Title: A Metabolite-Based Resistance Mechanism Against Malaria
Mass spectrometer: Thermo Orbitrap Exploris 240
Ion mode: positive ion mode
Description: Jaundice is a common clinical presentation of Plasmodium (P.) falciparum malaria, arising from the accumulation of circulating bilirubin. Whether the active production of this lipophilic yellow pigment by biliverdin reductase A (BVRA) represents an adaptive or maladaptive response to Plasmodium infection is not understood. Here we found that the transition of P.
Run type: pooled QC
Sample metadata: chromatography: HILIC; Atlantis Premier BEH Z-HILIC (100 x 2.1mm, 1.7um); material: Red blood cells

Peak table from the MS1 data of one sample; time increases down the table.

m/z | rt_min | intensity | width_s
384.1496 | 8.99 | 1.0e5 | 11
494.8109 | 8.99 | 9.0e4 | 11
132.0701 | 8.99 | 7.9e4 | 8
298.9806 | 9.00 | 7.6e4 | 9
176.0404 | 9.02 | 6.1e5 | 11
136.0479 | 9.02 | 5.7e5 | 12
432.1709 | 9.02 | 2.7e5 | 8
192.0143 | 9.02 | 2.6e5 | 13
249.1554 | 9.02 | 1.3e5 | 13
454.1529 | 9.02 | 1.0e5 | 10
591.2301 | 9.02 | 7.5e4 | 6
301.1016 | 9.02 | 7.2e4 | 9
547.2664 | 9.03 | 5.8e5 | 8
438.1790 | 9.03 | 5.0e5 | 10
569.2481 | 9.03 | 2.2e5 | 9
678.3355 | 9.03 | 1.8e5 | 6
323.0836 | 9.03 | 1.5e5 | 10
329.0917 | 9.03 | 1.4e5 | 12
525.2843 | 9.03 | 1.3e5 | 6
244.0278 | 9.03 | 9.9e4 | 13
700.3176 | 9.03 | 9.1e4 | 7
307.1097 | 9.05 | 5.0e5 | 11
132.0800 | 9.05 | 3.9e5 | 6
509.2469 | 9.05 | 3.1e5 | 13
132.0810 | 9.05 | 2.4e5 | 6
264.1429 | 9.05 | 1.5e5 | 10
277.1044 | 9.05 | 1.1e5 | 40
342.0450 | 9.05 | 7.7e4 | 8
356.1958 | 9.07 | 8.8e4 | 9
114.0660 | 9.08 | 6.1e5 | 20
94.0619 | 9.08 | 2.3e5 | 9
378.1776 | 9.08 | 1.2e5 | 14
400.1596 | 9.10 | 7.1e4 | 7
162.1123 | 9.11 | 1.6e5 | 41
128.0704 | 9.14 | 8.3e4 | 111
122.0810 | 9.17 | 7.5e4 | 9
184.1806 | 9.19 | 2.4e5 | 14
126.0218 | 9.21 | 6.4e5 | 8
247.1084 | 9.21 | 3.4e5 | 15
169.9856 | 9.21 | 2.3e5 | 8
185.9595 | 9.21 | 1.1e5 | 8
368.2194 | 9.21 | 9.4e4 | 16
263.0824 | 9.22 | 6.2e5 | 14
124.0788 | 9.22 | 3.0e5 | 8
74.0600 | 9.22 | 2.1e5 | 14
102.0548 | 9.22 | 1.2e5 | 10
129.0657 | 9.24 | 4.2e5 | 9
164.0292 | 9.24 | 1.9e5 | 11
180.0031 | 9.24 | 1.1e5 | 11
217.1292 | 9.24 | 8.2e4 | 10
217.1181 | 9.27 | 1.3e5 | 14
115.1228 | 9.31 | 4.7e5 | 42
139.1228 | 9.31 | 3.2e5 | 68
64.0157 | 9.33 | 2.9e5 | 18
102.1275 | 9.33 | 2.3e5 | 51
182.1649 | 9.33 | 2.1e5 | 18
114.0912 | 9.33 | 1.6e5 | 61
97.0758 | 9.33 | 8.8e4 | 62
172.1330 | 9.33 | 8.4e4 | 61
130.1588 | 9.38 | 3.6e5 | 33
182.1649 | 9.38 | 2.0e5 | 16
305.1478 | 9.38 | 1.2e5 | 16
226.9512 | 9.38 | 8.9e4 | 18
194.1173 | 9.39 | 4.1e5 | 42
300.2013 | 9.39 | 1.1e5 | 61
116.1068 | 9.42 | 1.0e5 | 62
385.1285 | 9.42 | 7.3e4 | 8
113.1072 | 9.45 | 4.3e5 | 32
184.9853 | 9.45 | 2.9e5 | 25
72.0807 | 9.45 | 2.9e5 | 34
184.1806 | 9.47 | 2.8e5 | 19
83.0602 | 9.48 | 1.8e5 | 6
240.1803 | 9.48 | 1.2e5 | 57
156.1493 | 9.48 | 9.5e4 | 62
102.1275 | 9.50 | 2.3e5 | 4
375.3213 | 9.50 | 9.3e4 | 31
129.1021 | 9.55 | 1.6e5 | 61
280.6892 | 9.55 | 1.1e5 | 16
210.1962 | 9.55 | 9.8e4 | 62
327.1295 | 9.55 | 7.3e4 | 10
247.1083 | 9.56 | 1.6e5 | 4
299.0433 | 9.58 | 4.5e5 | 6
352.2453 | 9.58 | 8.1e4 | 3
250.1775 | 9.58 | 6.9e4 | 3
64.0157 | 9.59 | 3.4e5 | 14
90.0548 | 9.59 | 2.4e5 | 20
317.0070 | 9.59 | 7.2e4 | 3
521.1677 | 9.61 | 6.0e5 | 5
759.2662 | 9.61 | 5.9e5 | 5
114.0660 | 9.61 | 5.8e5 | 41
537.1417 | 9.61 | 3.0e5 | 6
775.2393 | 9.61 | 2.3e5 | 5
83.0602 | 9.61 | 2.1e5 | 34
298.1539 | 9.61 | 1.4e5 | 3
239.0889 | 9.61 | 1.1e5 | 3
167.0126 | 9.61 | 9.2e4 | 43
125.9860 | 9.61 | 7.1e4 | 20
172.0668 | 9.62 | 4.7e5 | 10
302.1141 | 9.62 | 3.3e5 | 11
748.2747 | 9.62 | 2.9e5 | 4
292.0169 | 9.62 | 1.5e5 | 5
262.0868 | 9.62 | 1.4e5 | 4
144.0653 | 9.62 | 1.3e5 | 115
793.2041 | 9.62 | 7.9e4 | 4
864.3201 | 9.64 | 4.6e5 | 7
756.2601 | 9.64 | 3.6e5 | 5
199.1802 | 9.64 | 1.4e5 | 433
265.1019 | 9.65 | 5.7e5 | 12
503.2005 | 9.65 | 5.0e5 | 12
81.9209 | 9.65 | 4.0e5 | 6
746.7716 | 9.65 | 2.8e5 | 12
753.7600 | 9.65 | 1.5e5 | 4
410.1652 | 9.67 | 3.7e5 | 8
734.7793 | 9.67 | 3.5e5 | 9
242.0984 | 9.67 | 3.4e5 | 10
856.3326 | 9.67 | 3.0e5 | 11
537.1157 | 9.67 | 1.7e5 | 12
247.1285 | 9.67 | 1.6e5 | 4
775.2158 | 9.69 | 3.3e5 | 6
60.0275 | 9.69 | 1.5e5 | 6
539.1173 | 9.70 | 4.3e5 | 11
521.2413 | 9.70 | 2.8e5 | 13
522.2617 | 9.70 | 2.0e5 | 12
872.3073 | 9.70 | 1.8e5 | 11
768.2133 | 9.72 | 6.6e5 | 8
99.0910 | 9.72 | 4.7e5 | 9
99.0898 | 9.72 | 2.7e5 | 11
241.0931 | 9.72 | 2.1e5 | 10
518.1602 | 9.72 | 2.1e5 | 14
481.1953 | 9.72 | 2.0e5 | 9
119.3019 | 9.73 | 3.7e5 | 8
152.0365 | 9.73 | 3.2e5 | 5
836.3508 | 9.73 | 2.4e5 | 5
237.0903 | 9.73 | 2.1e5 | 10
532.1111 | 9.73 | 2.0e5 | 10
131.1177 | 9.73 | 1.9e5 | 93
221.0950 | 9.73 | 1.6e5 | 10
136.0617 | 9.73 | 1.3e5 | 6
79.5900 | 9.73 | 1.2e5 | 6
760.3606 | 9.75 | 5.6e5 | 11
132.1017 | 9.75 | 4.7e5 | 29
312.1948 | 9.75 | 4.6e5 | 14
735.7797 | 9.75 | 2.7e5 | 8
541.1139 | 9.75 | 2.4e5 | 11
855.3281 | 9.75 | 1.8e5 | 6
846.3426 | 9.76 | 4.4e5 | 9
531.1189 | 9.76 | 3.8e5 | 9
292.0169 | 9.76 | 2.1e5 | 6
295.0251 | 9.76 | 2.0e5 | 13
494.8115 | 9.76 | 1.3e5 | 8
239.1568 | 9.78 | 4.6e5 | 11
740.2825 | 9.78 | 4.5e5 | 13
258.1096 | 9.78 | 3.9e5 | 11
746.2708 | 9.78 | 3.6e5 | 5
865.8202 | 9.78 | 2.1e5 | 12
759.3395 | 9.78 | 1.7e5 | 12
618.2350 | 9.79 | 5.9e5 | 4
81.9210 | 9.79 | 3.5e5 | 6
286.1592 | 9.79 | 3.1e5 | 15
194.1173 | 9.79 | 2.5e5 | 4
247.1284 | 9.79 | 1.9e5 | 5
759.2661 | 9.81 | 5.2e5 | 4
537.1421 | 9.81 | 2.3e5 | 4
278.0602 | 9.81 | 9.7e4 | 3
521.1678 | 9.82 | 4.3e5 | 4
283.0695 | 9.82 | 4.1e5 | 6
184.9853 | 9.82 | 3.5e5 | 19
299.0434 | 9.82 | 2.9e5 | 5
305.3027 | 9.82 | 2.1e5 | 325
298.1541 | 9.82 | 1.8e5 | 5
133.1334 | 9.82 | 9.6e4 | 6
217.1044 | 9.82 | 9.0e4 | 59
126.0547 | 9.82 | 8.8e4 | 177
139.1228 | 9.84 | 3.4e5 | 7
88.0755 | 9.84 | 2.7e5 | 23
280.1875 | 9.84 | 1.5e5 | 8
406.1316 | 9.84 | 1.4e5 | 7
132.0766 | 9.84 | 1.1e5 | 16
69.0446 | 9.85 | 7.6e4 | 314
115.1228 | 9.87 | 3.9e5 | 7
72.0807 | 9.87 | 2.7e5 | 120
368.2193 | 9.87 | 1.2e5 | 7
113.1072 | 9.89 | 4.8e5 | 11
194.1173 | 9.89 | 4.2e5 | 8
76.0392 | 9.89 | 3.6e5 | 8
102.1275 | 9.89 | 2.3e5 | 25
198.1174 | 9.89 | 7.2e4 | 5
130.1588 | 9.90 | 3.2e5 | 7
139.1228 | 9.90 | 3.1e5 | 4
256.1751 | 9.90 | 1.3e5 | 350
203.2227 | 9.92 | 4.2e5 | 31
132.1017 | 9.92 | 3.8e5 | 7
129.1021 | 9.92 | 2.2e5 | 44
198.1282 | 9.92 | 1.0e5 | 15
312.1911 | 9.92 | 8.9e4 | 7
118.0861 | 9.93 | 4.9e5 | 11
185.0320 | 9.95 | 4.7e5 | 3
154.1337 | 9.95 | 2.9e5 | 15
95.0602 | 9.95 | 7.0e4 | 16
139.1228 | 9.96 | 2.9e5 | 6
101.0707 | 9.96 | 1.6e5 | 4
472.2394 | 9.96 | 8.2e4 | 8
375.0652 | 9.96 | 7.3e4 | 12
151.0475 | 9.98 | 1.4e5 | 4
527.1417 | 9.98 | 8.1e4 | 11
277.1044 | 9.98 | 7.4e4 | 38
359.0909 | 9.99 | 1.9e5 | 11
252.1439 | 9.99 | 1.8e5 | 11
144.0653 | 9.99 | 1.0e5 | 353
262.1282 | 9.99 | 7.2e4 | 6
514.1074 | 10.01 | 2.4e5 | 8
151.0476 | 10.01 | 1.9e5 | 5
346.0565 | 10.01 | 1.7e5 | 9
245.9931 | 10.01 | 1.5e5 | 11
682.1582 | 10.01 | 1.3e5 | 8
698.1322 | 10.01 | 9.3e4 | 6
530.0814 | 10.01 | 8.3e4 | 6
250.0950 | 10.02 | 6.3e5 | 10
225.1265 | 10.02 | 4.1e5 | 10
385.1747 | 10.02 | 2.7e5 | 8
315.1272 | 10.02 | 2.4e5 | 6
492.1256 | 10.02 | 2.3e5 | 7
148.0733 | 10.02 | 2.1e5 | 8
101.0708 | 10.02 | 2.1e5 | 6
337.1091 | 10.02 | 1.5e5 | 8
371.0467 | 10.02 | 1.3e5 | 9
167.0215 | 10.02 | 1.1e5 | 6
293.0840 | 10.02 | 7.4e4 | 8
125.0707 | 10.02 | 7.3e4 | 302
147.0816 | 10.02 | 7.3e4 | 7
638.1942 | 10.02 | 6.7e4 | 5
234.1210 | 10.04 | 4.1e5 | 10
147.0802 | 10.04 | 2.3e5 | 7
64.0157 | 10.04 | 2.0e5 | 6
152.0316 | 10.04 | 1.9e5 | 8
477.1610 | 10.04 | 1.3e5 | 6
162.1123 | 10.04 | 1.3e5 | 19
495.1337 | 10.04 | 1.0e5 | 8
372.0444 | 10.04 | 9.8e4 | 9
350.0626 | 10.04 | 9.4e4 | 8
505.1599 | 10.04 | 8.7e4 | 8
349.0648 | 10.04 | 8.0e4 | 8
499.1430 | 10.04 | 7.5e4 | 7
118.0861 | 10.06 | 4.2e5 | 4
247.1084 | 10.06 | 4.1e5 | 16
207.0140 | 10.06 | 2.6e5 | 12
147.0723 | 10.06 | 2.1e5 | 8
331.0920 | 10.07 | 8.3e4 | 10
438.3783 | 10.07 | 7.6e4 | 195
118.0861 | 10.10 | 4.7e5 | 6
88.0755 | 10.10 | 2.4e5 | 11
184.9852 | 10.12 | 2.7e5 | 13
184.1806 | 10.13 | 2.8e5 | 27
113.1071 | 10.15 | 4.4e5 | 6
182.1649 | 10.15 | 2.0e5 | 138
167.1540 | 10.15 | 1.5e5 | 294
115.1228 | 10.16 | 4.5e5 | 11
139.1228 | 10.16 | 3.0e5 | 100
143.1541 | 10.16 | 1.2e5 | 131
116.1068 | 10.16 | 1.0e5 | 154
97.0758 | 10.16 | 8.9e4 | 317
130.1588 | 10.20 | 3.3e5 | 16
118.0860 | 10.21 | 4.8e5 | 6
194.1173 | 10.21 | 4.3e5 | 17
177.0244 | 10.21 | 4.2e5 | 10
102.1275 | 10.21 | 2.5e5 | 6
191.1387 | 10.21 | 1.2e5 | 8
87.0551 | 10.23 | 2.7e5 | 6
192.9983 | 10.23 | 2.0e5 | 9
198.1268 | 10.23 | 1.3e5 | 4
331.0596 | 10.23 | 1.3e5 | 8
303.0607 | 10.23 | 9.3e4 | 7
112.0948 | 10.23 | 9.0e4 | 142
318.0251 | 10.24 | 1.4e5 | 6
284.1061 | 10.24 | 1.3e5 | 8
210.1962 | 10.24 | 1.1e5 | 137
252.1438 | 10.24 | 9.8e4 | 7
155.0425 | 10.26 | 1.3e5 | 6
171.0164 | 10.26 | 1.1e5 | 6
434.1268 | 10.26 | 9.9e4 | 6
343.0153 | 10.26 | 7.2e4 | 7
247.1083 | 10.27 | 3.1e5 | 7
104.1068 | 10.27 | 8.6e4 | 10
88.0391 | 10.27 | 7.2e4 | 8
194.1172 | 10.29 | 4.2e5 | 6
60.0443 | 10.29 | 1.6e5 | 14
114.0911 | 10.29 | 1.5e5 | 233
157.1333 | 10.29 | 1.0e5 | 237
146.1650 | 10.30 | 5.6e5 | 42
114.0660 | 10.30 | 4.1e5 | 12
184.1806 | 10.30 | 2.7e5 | 44
110.0568 | 10.30 | 1.4e5 | 7
88.0755 | 10.32 | 2.5e5 | 47
113.1071 | 10.35 | 4.4e5 | 41
245.1129 | 10.41 | 1.1e5 | 9
115.1228 | 10.44 | 4.2e5 | 42
255.1006 | 10.46 | 5.4e5 | 8
189.1343 | 10.47 | 1.5e5 | 7
195.1544 | 10.49 | 1.5e5 | 10
247.0574 | 10.52 | 1.0e5 | 6
74.0978 | 10.55 | 8.9e4 | 7
384.1873 | 10.57 | 1.2e5 | 7
74.0949 | 10.58 | 1.6e5 | 15
593.3445 | 10.58 | 8.0e4 | 16
194.1173 | 10.60 | 3.7e5 | 10
144.1381 | 10.60 | 7.0e4 | 120
255.1007 | 10.64 | 6.0e5 | 8
220.1054 | 10.64 | 1.1e5 | 8
365.1049 | 10.64 | 1.1e5 | 7
433.0924 | 10.64 | 8.6e4 | 7
323.1445 | 10.66 | 3.7e5 | 8
344.0907 | 10.66 | 1.2e5 | 7
236.0793 | 10.66 | 1.2e5 | 9
274.0919 | 10.77 | 5.2e5 | 7
314.0843 | 10.77 | 1.3e5 | 7
375.2234 | 10.78 | 3.8e5 | 9
292.1024 | 10.78 | 1.0e5 | 8
159.0762 | 10.86 | 2.2e5 | 7
198.0846 | 10.87 | 2.1e5 | 7
348.0699 | 10.91 | 4.8e5 | 15
74.0976 | 10.91 | 1.3e5 | 11
370.0518 | 10.91 | 6.8e4 | 15
194.1173 | 10.92 | 4.3e5 | 8
112.0867 | 10.94 | 1.9e5 | 12
214.0585 | 10.94 | 1.2e5 | 6
841.3888 | 10.94 | 7.3e4 | 24
207.9980 | 10.97 | 1.2e5 | 11
263.0823 | 10.98 | 2.9e5 | 7
218.1245 | 10.98 | 1.5e5 | 6
374.3008 | 10.98 | 1.3e5 | 64
361.0590 | 10.98 | 8.5e4 | 9
154.1337 | 10.98 | 7.3e4 | 9
290.1343 | 11.00 | 6.0e5 | 6
84.0442 | 11.00 | 5.0e5 | 6
102.0548 | 11.00 | 3.9e5 | 6
192.0241 | 11.00 | 3.3e5 | 9
247.1084 | 11.00 | 1.1e5 | 6
277.0615 | 11.00 | 1.1e5 | 7
351.1580 | 11.00 | 1.0e5 | 6
312.1162 | 11.00 | 8.6e4 | 5
480.1131 | 11.00 | 8.0e4 | 6
246.9771 | 11.00 | 6.6e4 | 8
114.0659 | 11.01 | 3.8e5 | 460
333.0601 | 11.01 | 1.7e5 | 7
495.0776 | 11.01 | 1.5e5 | 6
351.0328 | 11.01 | 1.3e5 | 7
517.0595 | 11.01 | 1.1e5 | 7
147.0763 | 11.01 | 1.1e5 | 7
352.0306 | 11.01 | 9.2e4 | 7
132.0766 | 11.01 | 9.0e4 | 7
227.0337 | 11.01 | 8.5e4 | 11
348.0246 | 11.01 | 8.1e4 | 8
135.0665 | 11.01 | 6.8e4 | 6
148.0572 | 11.03 | 1.2e5 | 6
233.1606 | 11.03 | 1.1e5 | 6
373.0147 | 11.03 | 9.6e4 | 7
841.4434 | 11.03 | 8.1e4 | 6
118.0861 | 11.04 | 5.1e5 | 83
194.1173 | 11.04 | 3.9e5 | 8
397.2051 | 11.08 | 7.5e4 | 8
184.1805 | 11.09 | 2.4e5 | 133
238.0448 | 11.11 | 9.6e4 | 7
216.0628 | 11.12 | 5.9e5 | 7
198.0523 | 11.12 | 6.7e4 | 7
170.1649 | 11.17 | 8.1e4 | 10
841.1667 | 11.18 | 7.6e4 | 6
115.1228 | 11.23 | 3.8e5 | 75
74.0972 | 11.23 | 3.1e5 | 4
369.0755 | 11.29 | 1.0e5 | 7
392.1515 | 11.29 | 6.8e4 | 7
890.8227 | 11.32 | 7.3e4 | 11
287.2437 | 11.34 | 4.0e5 | 8
352.0544 | 11.34 | 1.4e5 | 10
194.1173 | 11.35 | 3.9e5 | 24
346.0464 | 11.35 | 2.4e5 | 7
100.1118 | 11.35 | 1.7e5 | 360
615.1737 | 11.35 | 1.1e5 | 6
637.1557 | 11.35 | 8.6e4 | 6
309.0884 | 11.35 | 7.7e4 | 7
409.1534 | 11.35 | 7.4e4 | 6
368.0283 | 11.35 | 7.0e4 | 9
375.3212 | 11.37 | 1.6e5 | 96
797.1588 | 11.40 | 9.0e4 | 7
841.2776 | 11.43 | 8.5e4 | 9
309.1288 | 11.49 | 1.3e5 | 8
252.1075 | 11.49 | 1.1e5 | 7
156.1493 | 11.52 | 2.3e5 | 10
284.2063 | 11.54 | 1.3e5 | 183
457.1680 | 11.56 | 3.7e5 | 8
179.6298 | 11.60 | 1.5e5 | 5
890.7057 | 11.60 | 1.1e5 | 10
891.0004 | 11.60 | 6.8e4 | 6
474.1031 | 11.62 | 2.1e5 | 6
890.4695 | 11.63 | 7.2e4 | 6
184.9853 | 11.65 | 2.9e5 | 85
146.1649 | 11.69 | 4.9e5 | 7
118.0860 | 11.69 | 3.9e5 | 5
240.1802 | 11.69 | 1.5e5 | 78
796.8413 | 11.69 | 8.7e4 | 5
206.6503 | 11.69 | 7.9e4 | 23
